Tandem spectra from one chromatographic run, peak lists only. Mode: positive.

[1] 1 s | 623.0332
HIGH [>33%]: 351.953, 393.974, 455.984, 475.996, 477.997, 540.008, 558.018, 623.029
MID [8-33%]: 167.018, 415.971

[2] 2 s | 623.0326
HIGH [>33%]: 351.959, 475.996, 477.990, 540.004, 558.025, 623.031
MID [8-33%]: 393.968, 413.979, 415.968, 455.982

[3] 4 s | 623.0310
HIGH [>33%]: 540.003, 558.018, 623.034
MID [8-33%]: 317.131, 326.190, 331.946, 352.943, 415.974, 455.990, 477.992

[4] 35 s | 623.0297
HIGH [>33%]: 352.944, 477.989, 540.009, 623.034
MID [8-33%]: 152.063, 156.082, 271.997, 351.956, 413.974, 558.018

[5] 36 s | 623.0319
HIGH [>33%]: 331.956, 393.971, 413.985, 477.996, 540.009, 558.010, 623.028
MID [8-33%]: 130.048, 232.919, 455.984

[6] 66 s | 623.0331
HIGH [>33%]: 475.994, 477.990, 540.005, 558.008, 623.031
MID [8-33%]: 108.987, 188.071, 209.129, 458.003, 541.014

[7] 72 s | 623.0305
HIGH [>33%]: 289.938, 413.976, 477.985, 540.003, 558.018, 623.030
MID [8-33%]: 255.929, 331.957, 393.969, 515.167

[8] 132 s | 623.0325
HIGH [>33%]: 455.987, 540.006, 558.018, 623.032
MID [8-33%]: 351.965, 353.957, 393.974, 415.970, 475.993, 477.996

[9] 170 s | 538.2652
HIGH [>33%]: 155.081, 229.119
MID [8-33%]: 136.063, 268.140, 286.139, 358.232, 382.190, 410.185, 411.211, 445.327

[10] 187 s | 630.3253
HIGH [>33%]: 244.128
MID [8-33%]: 139.053, 147.078, 227.102, 229.157, 242.115, 245.128, 284.126, 387.201, 485.268

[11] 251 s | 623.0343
HIGH [>33%]: 477.988, 540.002, 558.020, 623.034
MID [8-33%]: 169.128, 189.127, 395.996, 415.965, 475.993, 522.289

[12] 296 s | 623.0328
HIGH [>33%]: 351.963, 413.970, 415.964, 475.987, 477.989, 540.002, 541.012, 623.031
MID [8-33%]: 478.991, 558.025

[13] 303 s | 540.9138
HIGH [>33%]: 352.949, 354.945, 379.031, 380.031, 381.031, 540.915
MID [8-33%]: 152.999, 200.958, 202.956, 444.934

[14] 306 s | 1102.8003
HIGH [>33%]: 560.894, 562.895, 563.899, 564.893
MID [8-33%]: 540.918, 541.917, 542.910, 561.903, 565.899, 566.890

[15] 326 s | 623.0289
HIGH [>33%]: 289.942, 393.968, 409.159, 540.005, 558.019, 623.033
MID [8-33%]: 169.100, 287.220, 414.976, 541.969

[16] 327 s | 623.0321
HIGH [>33%]: 455.983, 540.007, 541.016, 558.010, 623.027
MID [8-33%]: 216.111, 285.021, 302.880, 382.319, 461.931

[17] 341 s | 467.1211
HIGH [>33%]: 409.163, 410.167
MID [8-33%]: 84.085, 122.070, 223.066, 230.979, 233.035, 284.846, 347.678, 411.162

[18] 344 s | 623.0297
HIGH [>33%]: 409.165, 455.980, 540.005, 558.016, 623.027
MID [8-33%]: 288.927, 331.946, 393.969, 413.976, 559.006

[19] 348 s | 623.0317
HIGH [>33%]: 105.987, 282.284, 393.965, 413.980, 455.987, 456.016, 477.986, 540.006, 558.015, 623.038

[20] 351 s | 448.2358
HIGH [>33%]: 133.066
MID [8-33%]: 83.053, 111.045, 120.089, 132.089, 171.065, 235.125, 237.189, 289.126, 319.024

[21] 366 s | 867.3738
HIGH [>33%]: 453.168, 454.170
MID [8-33%]: 437.195
LOW [<8%]: 119.093, 265.131, 438.203, 454.884, 455.171, 455.278, 456.168

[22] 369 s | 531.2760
HIGH [>33%]: 437.195, 438.199
MID [8-33%]: 118.088, 119.087, 439.199
LOW [<8%]: 100.081, 120.092, 135.081, 247.155, 262.116

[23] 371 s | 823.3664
HIGH [>33%]: 437.194
MID [8-33%]: 184.077, 204.092, 391.221, 409.303, 426.831, 437.081, 437.144, 438.196, 820.511

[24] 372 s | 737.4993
HIGH [>33%]: 437.193, 737.499
MID [8-33%]: 438.199, 439.187
LOW [<8%]: 184.071, 232.095, 325.196, 344.137, 355.989, 689.085

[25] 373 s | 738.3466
HIGH [>33%]: 437.192
MID [8-33%]: 155.031, 438.196, 644.011
LOW [<8%]: 136.078, 315.166, 322.096, 495.117, 641.970, 672.978

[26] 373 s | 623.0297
HIGH [>33%]: 324.145, 540.011, 558.014, 623.031
MID [8-33%]: 309.951, 345.192, 413.994, 437.189, 455.988, 477.987

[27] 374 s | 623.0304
HIGH [>33%]: 352.950, 421.032, 540.005, 558.019, 623.035
MID [8-33%]: 309.954, 391.968, 418.917, 477.991, 540.997

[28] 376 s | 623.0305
HIGH [>33%]: 540.004, 623.029
MID [8-33%]: 184.131, 208.968, 359.358, 455.989, 457.971, 477.986, 541.006, 559.039

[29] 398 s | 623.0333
HIGH [>33%]: 393.976, 415.259, 475.989, 477.990, 540.005, 558.025, 621.314, 623.034
MID [8-33%]: 160.018, 541.010

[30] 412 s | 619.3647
HIGH [>33%]: 105.988, 247.969, 267.161, 269.942, 393.971, 394.984, 478.006, 540.005, 540.115, 619.361

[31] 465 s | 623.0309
HIGH [>33%]: 139.056, 265.276, 393.974, 439.417, 477.982, 540.008, 558.033, 619.451, 620.440, 623.036

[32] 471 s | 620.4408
HIGH [>33%]: 125.993, 263.747, 265.276, 351.962, 413.977, 420.208, 477.982, 540.006, 617.518, 620.443

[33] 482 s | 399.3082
HIGH [>33%]: 399.306
MID [8-33%]: 95.075, 104.106, 184.072, 184.109, 217.103, 337.195, 338.280, 385.158, 385.212

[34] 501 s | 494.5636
HIGH [>33%]: 307.109, 494.561
MID [8-33%]: 141.093, 185.039, 236.018, 251.052, 270.305, 308.111, 363.172, 385.158

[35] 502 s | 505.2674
HIGH [>33%]: 124.114, 136.054, 138.053
MID [8-33%]: 94.067, 137.060, 148.060, 166.063, 186.056, 256.264, 503.283

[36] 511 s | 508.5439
HIGH [>33%]: 508.547
MID [8-33%]: 126.053, 133.087, 184.074, 256.267, 283.174, 284.288, 369.325, 417.320, 451.329

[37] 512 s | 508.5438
HIGH [>33%]: 508.542
MID [8-33%]: 96.093, 97.107, 256.263, 284.294, 285.322, 293.312, 372.679, 377.202, 451.352

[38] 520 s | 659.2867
HIGH [>33%]: 659.285
MID [8-33%]: 136.064
LOW [<8%]: 118.091, 173.099, 319.148, 439.215, 526.176, 542.580, 583.245, 583.323

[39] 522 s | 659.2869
HIGH [>33%]: 659.288
MID [8-33%]: 95.086, 109.099, 242.292, 264.267, 290.219, 292.115, 321.009, 456.038, 495.261

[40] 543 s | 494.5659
HIGH [>33%]: 494.565
LOW [<8%]: 118.087, 172.125, 178.122, 256.260, 270.316, 271.313, 363.189, 455.297, 492.554

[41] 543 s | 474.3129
HIGH [>33%]: 250.065, 306.127, 362.186
MID [8-33%]: 180.006, 184.071, 251.066, 343.238, 363.192, 418.259, 420.253

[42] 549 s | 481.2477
HIGH [>33%]: 481.247
MID [8-33%]: 97.113, 133.106, 156.990, 167.113, 187.058, 202.109, 229.106, 385.786, 392.346

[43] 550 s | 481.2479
HIGH [>33%]: 481.248
MID [8-33%]: 125.007, 125.098, 234.031, 254.286, 258.313, 275.083, 298.932, 437.272, 479.188

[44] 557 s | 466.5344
HIGH [>33%]: 466.534
MID [8-33%]: 85.103, 184.074, 184.104, 185.076, 186.222, 242.285, 243.283, 360.323, 435.230

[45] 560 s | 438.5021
HIGH [>33%]: 438.507
MID [8-33%]: 145.121, 201.206, 202.118, 233.104, 280.294, 312.269, 340.313, 380.467, 436.382

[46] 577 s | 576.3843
HIGH [>33%]: 537.309, 574.512
MID [8-33%]: 111.120, 144.084, 378.171, 424.178, 443.291, 515.338, 538.318, 576.384

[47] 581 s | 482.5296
HIGH [>33%]: 480.549
MID [8-33%]: 95.088, 101.078, 120.054, 226.257, 296.298, 335.179, 384.311, 425.354, 482.535

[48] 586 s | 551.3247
HIGH [>33%]: 264.267, 551.325
MID [8-33%]: 265.275, 272.315, 282.285, 282.310, 298.349, 495.157, 495.294, 534.531

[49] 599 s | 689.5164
HIGH [>33%]: 689.511
MID [8-33%]: 87.045, 178.114, 310.129, 317.209, 319.219, 624.348, 649.921, 686.438, 686.646

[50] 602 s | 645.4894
HIGH [>33%]: 645.495
MID [8-33%]: 117.106, 133.085, 155.921, 157.123, 252.268, 255.166, 257.225, 264.270, 433.369

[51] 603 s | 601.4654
HIGH [>33%]: 601.464
MID [8-33%]: 163.080, 164.933, 227.179, 311.279, 311.317, 431.245, 598.630, 599.493, 599.586

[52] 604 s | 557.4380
HIGH [>33%]: 557.439
MID [8-33%]: 457.292
LOW [<8%]: 83.084, 167.044, 227.125, 252.257, 265.267, 387.205, 393.331, 520.016

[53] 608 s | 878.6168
HIGH [>33%]: 264.267, 305.982, 518.497, 536.501
MID [8-33%]: 184.074, 265.273, 306.987, 506.491, 519.499, 537.511

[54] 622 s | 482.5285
HIGH [>33%]: 480.548, 482.527
MID [8-33%]: 98.096, 102.092, 226.249, 257.269, 258.291, 336.378, 437.484, 438.383

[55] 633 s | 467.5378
HIGH [>33%]: 467.538
MID [8-33%]: 101.062, 163.146, 177.118, 242.283, 243.292, 322.351, 353.227, 426.400, 465.424

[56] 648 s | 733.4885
HIGH [>33%]: 157.125, 184.072
MID [8-33%]: 185.089, 273.203, 330.859, 587.632, 697.196, 730.490, 731.499, 733.491

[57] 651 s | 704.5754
HIGH [>33%]: 184.076, 701.432
MID [8-33%]: 185.077, 702.431
LOW [<8%]: 157.125, 200.125, 237.128, 244.171, 341.307, 443.287

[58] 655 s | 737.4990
HIGH [>33%]: 184.076, 567.323
MID [8-33%]: 185.079, 195.000, 380.320, 600.487, 620.521, 733.991, 735.451, 735.635

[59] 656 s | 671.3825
HIGH [>33%]: 671.380
MID [8-33%]: 230.112, 255.115, 298.317, 303.088, 333.202, 468.409, 669.383
LOW [<8%]: 117.090, 331.235

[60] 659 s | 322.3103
HIGH [>33%]: 322.311
MID [8-33%]: 96.044, 110.063, 111.070, 138.089, 175.145, 222.188, 236.198, 256.266, 263.179

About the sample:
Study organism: Homo sapiens
MS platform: maXis
Preparation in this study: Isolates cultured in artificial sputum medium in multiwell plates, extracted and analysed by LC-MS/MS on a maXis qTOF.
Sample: material: culture; medium: artificial sputum medium
Data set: CF Strains ASM Media
Keywords: Cystic Fibrosis, isolates, pathogen
Repository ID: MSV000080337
